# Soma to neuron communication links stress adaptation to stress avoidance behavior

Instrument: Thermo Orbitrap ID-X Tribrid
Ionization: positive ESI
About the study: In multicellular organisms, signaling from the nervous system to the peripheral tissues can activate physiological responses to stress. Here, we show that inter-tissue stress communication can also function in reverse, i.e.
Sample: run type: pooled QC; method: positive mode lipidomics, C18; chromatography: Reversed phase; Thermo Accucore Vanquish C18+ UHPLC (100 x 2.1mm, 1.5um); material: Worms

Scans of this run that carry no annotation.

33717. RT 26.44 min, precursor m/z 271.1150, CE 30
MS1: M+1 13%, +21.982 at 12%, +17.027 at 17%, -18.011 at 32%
strong (>30%): 104.992 128.954 92.129 213.067 171.178

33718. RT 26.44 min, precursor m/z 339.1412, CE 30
strong (>30%): 59.681 209.080 57.544 67.966 57.760 65.278 52.124

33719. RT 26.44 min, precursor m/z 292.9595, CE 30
strong (>30%): 128.953
medium (5-30%): 107.355 54.713 70.021 81.781 112.382

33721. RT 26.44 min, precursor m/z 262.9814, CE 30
strong (>30%): 132.138 164.921 104.992
medium (5-30%): 142.939 146.152 69.942 251.129 257.961 100.953

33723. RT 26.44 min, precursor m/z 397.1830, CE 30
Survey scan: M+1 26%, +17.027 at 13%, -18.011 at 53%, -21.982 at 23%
strong (>30%): 243.872 347.238 61.937 98.904 390.814 88.970

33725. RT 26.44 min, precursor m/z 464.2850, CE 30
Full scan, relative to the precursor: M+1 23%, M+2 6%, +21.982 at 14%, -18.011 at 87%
strong (>30%): 88.112 181.366 125.743 112.193 55.060 69.551 66.361 70.564

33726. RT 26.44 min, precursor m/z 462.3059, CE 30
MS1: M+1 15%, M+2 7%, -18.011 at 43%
strong (>30%): 88.112 128.953 236.898 59.060 168.048 263.800

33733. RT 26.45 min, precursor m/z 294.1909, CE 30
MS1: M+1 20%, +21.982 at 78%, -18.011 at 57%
strong (>30%): 201.220 52.591 64.156 141.978 129.844

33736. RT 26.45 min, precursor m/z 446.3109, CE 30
strong (>30%): 88.112 59.060 59.902 164.988
medium (5-30%): 62.991

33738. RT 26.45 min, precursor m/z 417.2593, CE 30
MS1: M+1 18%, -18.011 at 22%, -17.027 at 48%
strong (>30%): 59.060
medium (5-30%): 61.809 86.883 90.902 156.376 110.426

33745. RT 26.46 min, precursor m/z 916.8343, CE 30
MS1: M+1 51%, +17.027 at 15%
strong (>30%): 496.312 123.046 425.828 398.386 251.740

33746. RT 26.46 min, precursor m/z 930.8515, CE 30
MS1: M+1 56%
strong (>30%): 870.408 443.877

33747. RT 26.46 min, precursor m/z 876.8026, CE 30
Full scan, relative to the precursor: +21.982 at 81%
strong (>30%): 642.136 105.317 180.495 119.558

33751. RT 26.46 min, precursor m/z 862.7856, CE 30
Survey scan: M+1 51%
strong (>30%): 110.022 183.233 294.944 490.619 122.552

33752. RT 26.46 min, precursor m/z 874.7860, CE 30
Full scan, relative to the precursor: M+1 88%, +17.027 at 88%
strong (>30%): 231.538 311.588 745.617 293.181 205.042

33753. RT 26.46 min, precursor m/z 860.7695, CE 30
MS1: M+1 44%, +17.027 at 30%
strong (>30%): 366.988 799.578 358.397 385.410

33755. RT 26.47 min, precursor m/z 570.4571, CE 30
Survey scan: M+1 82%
strong (>30%): 89.060 133.086 391.699 121.956 87.919

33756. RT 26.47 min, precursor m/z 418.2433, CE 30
strong (>30%): 88.112 59.060 102.127 272.915 156.891

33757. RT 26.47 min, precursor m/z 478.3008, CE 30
strong (>30%): 88.112 252.150 135.996 134.059 361.109 214.873 443.923 162.975 430.421 282.292

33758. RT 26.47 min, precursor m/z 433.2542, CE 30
strong (>30%): 59.060 186.996 104.992
medium (5-30%): 52.773 164.630 195.415 51.489 84.126

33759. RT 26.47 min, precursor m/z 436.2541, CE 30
strong (>30%): 149.023 99.045 69.272 384.611 67.922 112.705 53.764 53.306

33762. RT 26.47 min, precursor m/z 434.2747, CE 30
strong (>30%): 88.112 59.060 74.097 114.002

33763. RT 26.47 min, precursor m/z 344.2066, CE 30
strong (>30%): 88.112 65.432 70.399 148.209
medium (5-30%): 74.236 104.992

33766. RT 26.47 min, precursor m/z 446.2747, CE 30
strong (>30%): 88.112 52.964 413.778 293.852
medium (5-30%): 284.964

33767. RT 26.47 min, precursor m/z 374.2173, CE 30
strong (>30%): 88.112 59.060 74.097 151.018 54.953 78.009 83.940

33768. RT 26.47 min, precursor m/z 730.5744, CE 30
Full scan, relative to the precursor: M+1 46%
strong (>30%): 174.885 628.517

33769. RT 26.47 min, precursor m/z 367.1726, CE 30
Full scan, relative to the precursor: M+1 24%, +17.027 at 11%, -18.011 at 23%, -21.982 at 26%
strong (>30%): 82.741 286.435 70.214 197.299 168.607

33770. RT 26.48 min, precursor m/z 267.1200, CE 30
strong (>30%): 267.120 179.900 178.827

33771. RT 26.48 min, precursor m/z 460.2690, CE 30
strong (>30%): 119.086 88.112
medium (5-30%): 345.317 371.998

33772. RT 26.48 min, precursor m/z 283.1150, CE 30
strong (>30%): 283.115 104.992 105.039

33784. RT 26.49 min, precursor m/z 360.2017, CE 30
strong (>30%): 88.112 98.907 60.081 66.053 73.920

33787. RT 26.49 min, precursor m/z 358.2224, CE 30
strong (>30%): 88.112 102.128 77.540 100.479 235.402 63.602 54.820 168.411

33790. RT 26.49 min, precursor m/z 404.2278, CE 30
strong (>30%): 88.112 164.921 65.174 54.514 146.059 187.276 79.167

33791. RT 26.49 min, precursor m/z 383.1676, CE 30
strong (>30%): 164.921 375.736 126.026 241.236

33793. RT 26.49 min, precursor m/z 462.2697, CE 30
strong (>30%): 88.112 239.557 83.178 110.725 99.044 123.229 52.312 306.201 51.405

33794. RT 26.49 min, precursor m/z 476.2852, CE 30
strong (>30%): 88.112 191.132 74.096 271.901

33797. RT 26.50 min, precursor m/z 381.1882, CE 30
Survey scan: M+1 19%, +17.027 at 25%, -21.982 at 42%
strong (>30%): 242.296 381.189 378.925 107.962 82.988

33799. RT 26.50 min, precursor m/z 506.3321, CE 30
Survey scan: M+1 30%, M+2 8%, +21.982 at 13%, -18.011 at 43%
strong (>30%): 88.112 421.877 357.957 77.979 71.891 267.037 67.976

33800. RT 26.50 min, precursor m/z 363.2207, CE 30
strong (>30%): 104.992 59.060 198.804 131.872

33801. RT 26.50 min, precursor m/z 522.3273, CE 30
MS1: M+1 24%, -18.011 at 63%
strong (>30%): 88.112 156.946 129.952 56.737
